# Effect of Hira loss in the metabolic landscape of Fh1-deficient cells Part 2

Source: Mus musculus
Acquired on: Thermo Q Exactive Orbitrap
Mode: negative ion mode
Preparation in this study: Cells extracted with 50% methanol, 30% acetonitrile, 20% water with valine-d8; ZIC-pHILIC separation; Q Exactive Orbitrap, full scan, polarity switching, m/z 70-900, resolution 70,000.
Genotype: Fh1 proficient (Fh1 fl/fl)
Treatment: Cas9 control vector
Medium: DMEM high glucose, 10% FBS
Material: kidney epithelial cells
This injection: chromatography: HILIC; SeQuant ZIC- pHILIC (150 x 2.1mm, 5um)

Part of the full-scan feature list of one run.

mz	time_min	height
260.024	11.03	6.6e5
517.165	11.03	3.5e5
126.031	11.03	2.8e5
251.165	11.03	2.7e5
337.064	11.03	2.2e5
248.078	11.03	2.2e5
146.083	11.03	1.5e5
497.094	11.03	1.5e5
331.055	11.03	1.1e5
146.025	11.05	5.2e5
267.072	11.05	4.5e5
307.115	11.05	3.8e5
187.072	11.05	3.7e5
462.150	11.05	2.3e5
92.022	11.05	2.0e5
144.067	11.05	1.9e5
146.013	11.05	1.3e5
315.069	11.05	1.3e5
306.133	11.05	1.1e5
331.046	11.05	1.1e5
98.025	11.07	9.6e5
554.178	11.07	3.4e5
116.035	11.07	3.1e5
75.009	11.07	2.3e5
269.076	11.07	2.0e5
232.060	11.07	1.9e5
71.014	11.07	1.3e5
294.103	11.07	1.3e5
538.147	11.07	1.3e5
246.017	11.07	1.1e5
245.033	11.07	1.0e5
125.036	11.07	8.4e4
73.030	11.09	6.4e5
175.025	11.09	3.4e5
476.166	11.09	2.7e5
203.067	11.09	1.8e5
229.083	11.09	1.7e5
141.067	11.09	1.2e5
169.066	11.09	9.8e4
397.115	11.09	9.0e4
489.143	11.11	6.9e5
659.233	11.11	3.6e5
204.051	11.11	2.0e5
241.145	11.11	1.4e5
321.142	11.11	8.5e4
194.082	11.11	8.1e4
131.083	11.14	5.5e5
430.160	11.14	4.9e5
95.962	11.14	4.9e5
129.056	11.14	4.3e5
243.062	11.14	2.5e5
351.094	11.14	1.5e5
613.227	11.14	1.4e5
262.070	11.14	1.1e5
93.019	11.14	1.1e5
151.554	11.14	9.9e4
174.088	11.16	8.3e5
695.245	11.16	4.7e5
185.057	11.16	2.1e5
141.092	11.16	1.8e5
855.276	11.16	1.3e5
512.178	11.16	1.1e5
175.061	11.16	9.1e4
487.182	11.18	7.0e5
260.089	11.18	1.8e5
878.311	11.18	1.7e5
670.248	11.18	1.6e5
167.035	11.18	1.3e5
357.155	11.18	1.0e5
173.082	11.18	1.0e5
218.035	11.20	5.2e5
306.052	11.20	2.0e5
672.209	11.20	1.8e5
793.260	11.20	1.1e5
445.092	11.20	9.4e4
594.198	11.20	9.4e4
731.258	11.22	7.1e5
200.069	11.22	5.9e5
166.027	11.22	3.0e5
229.059	11.22	3.0e5
349.121	11.22	2.9e5
610.192	11.22	2.1e5
337.094	11.22	1.6e5
209.070	11.22	1.5e5
132.044	11.22	1.3e5
169.123	11.22	8.4e4
154.027	11.24	5.4e5
766.109	11.24	3.9e5
98.974	11.24	2.8e5
225.065	11.24	2.2e5
245.056	11.24	1.9e5
411.131	11.24	1.7e5
220.032	11.24	1.6e5
183.056	11.24	1.1e5
392.136	11.24	1.1e5
199.134	11.24	9.5e4
241.217	11.24	9.1e4
681.229	11.26	7.6e5
382.551	11.26	6.1e5
138.980	11.26	3.3e5
864.296	11.26	3.3e5
182.050	11.26	2.0e5
71.014	11.26	1.8e5
425.147	11.26	1.2e5
155.983	11.26	1.0e5
123.993	11.26	8.9e4
182.070	11.26	8.3e4
85.030	11.28	6.4e5
133.027	11.28	5.1e5
160.061	11.28	4.0e5
143.035	11.28	2.2e5
448.134	11.28	2.0e5
343.117	11.28	1.1e5
244.036	11.28	1.1e5
125.900	11.28	1.0e5
219.186	11.28	9.8e4
631.201	11.30	6.1e5
814.268	11.30	4.3e5
291.084	11.30	2.6e5
329.030	11.30	2.3e5
265.068	11.30	2.1e5
423.030	11.30	1.8e5
272.054	11.30	1.1e5
122.033	11.30	1.1e5
474.147	11.32	3.6e5
154.012	11.32	2.3e5
337.079	11.32	1.8e5
657.213	11.32	1.5e5
97.030	11.32	1.3e5
213.017	11.32	1.1e5
96.960	11.32	1.1e5
131.990	11.32	1.0e5
498.163	11.32	9.1e4
132.046	11.34	3.4e5
132.015	11.34	3.4e5
287.050	11.34	3.2e5
840.280	11.34	1.2e5
133.036	11.34	1.1e5
805.247	11.34	9.6e4
273.038	11.36	4.4e5
343.091	11.36	2.5e5
132.017	11.36	2.4e5
520.145	11.36	1.5e5
196.073	11.36	1.3e5
96.973	11.36	1.1e5
341.109	11.38	7.7e5
130.051	11.38	5.1e5
80.965	11.38	4.1e5
524.175	11.38	3.0e5
703.210	11.38	8.2e4
99.009	11.41	1.2e5
159.030	11.41	1.2e5
243.099	11.43	7.9e5
334.126	11.43	2.8e5
707.242	11.43	1.7e5
570.175	11.43	8.2e4
890.308	11.43	8.1e4
283.105	11.45	1.4e5
180.952	11.45	1.1e5
296.038	11.45	1.0e5
239.129	11.47	8.6e4
217.083	11.49	6.4e5
449.108	11.49	2.4e5
117.056	11.49	1.3e5
219.167	11.49	9.4e4
632.174	11.49	8.2e4
177.092	11.51	1.1e5
576.213	11.51	1.0e5
147.030	11.53	9.0e5
285.135	11.53	2.5e5
100.986	11.53	2.5e5
173.009	11.53	1.9e5
240.144	11.53	8.7e4
202.036	11.55	3.5e5
248.078	11.55	1.3e5
148.044	11.55	9.9e4
317.114	11.55	9.7e4
238.109	11.57	1.7e5
190.018	11.59	9.7e5
84.009	11.59	6.5e5
269.089	11.59	5.7e5
224.023	11.59	2.6e5
156.030	11.59	1.9e5
363.099	11.59	1.9e5
397.130	11.59	9.9e4
146.028	11.59	8.9e4
280.104	11.62	5.3e5
170.997	11.62	4.0e5
386.134	11.62	2.6e5
362.032	11.62	1.9e5
304.044	11.62	1.9e5
225.049	11.62	1.7e5
141.067	11.62	1.1e5
347.060	11.62	9.8e4
95.025	11.62	9.8e4
408.116	11.62	9.5e4
558.147	11.62	9.2e4
288.084	11.62	9.0e4
376.055	11.62	8.2e4
414.155	11.62	8.1e4
